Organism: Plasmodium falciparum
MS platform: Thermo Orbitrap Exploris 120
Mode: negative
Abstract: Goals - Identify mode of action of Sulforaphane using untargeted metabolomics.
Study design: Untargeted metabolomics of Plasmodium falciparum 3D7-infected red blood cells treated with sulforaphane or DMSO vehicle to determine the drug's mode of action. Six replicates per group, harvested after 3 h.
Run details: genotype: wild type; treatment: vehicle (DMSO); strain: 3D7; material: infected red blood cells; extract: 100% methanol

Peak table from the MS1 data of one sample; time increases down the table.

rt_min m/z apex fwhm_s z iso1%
7.47 110.976 1.0e5 14 - -
7.47 328.045 8.4e4 15 - -
7.49 491.229 9.3e4 16 - -
7.49 211.098 6.0e4 23 - -
7.50 341.183 2.7e5 18 1 19
7.50 579.282 2.6e5 15 - -
7.50 253.131 1.3e5 20 - -
7.50 360.071 7.0e4 15 - -
7.55 267.066 3.7e5 15 1 11
7.55 160.061 8.4e4 18 - -
7.55 93.021 8.1e4 13 - -
7.55 997.673 6.2e4 15 - -
7.56 244.130 7.7e4 22 - -
7.59 237.081 9.4e4 18 - -
7.59 237.104 6.4e4 6 - -
7.61 76.604 5.8e5 18 - -
7.61 610.321 2.3e5 46 - -
7.61 237.083 2.1e5 15 - -
7.61 377.135 9.1e4 13 - -
7.64 101.734 1.1e5 45 - -
7.65 165.041 2.4e5 18 - -
7.65 641.091 1.1e5 114 - -
7.65 703.407 1.0e5 15 - -
7.65 92.022 7.8e4 22 - -
7.65 203.104 7.4e4 16 - -
7.65 996.669 6.0e4 39 - -
7.65 689.460 5.9e4 21 - -
7.67 530.239 8.0e4 26 - -
7.68 482.229 8.7e4 17 - -
7.68 187.072 6.1e4 23 - -
7.71 455.182 3.5e5 18 1 16
7.71 251.071 3.4e5 14 - -
7.71 217.083 1.9e5 16 - -
7.73 917.602 4.5e5 47 - -
7.73 151.040 6.2e4 21 - -
7.74 411.057 1.0e5 33 - -
7.74 489.170 6.4e4 17 - -
7.76 72.588 1.1e5 16 - -
7.77 689.467 9.6e4 26 - -
7.77 142.051 8.8e4 16 - -
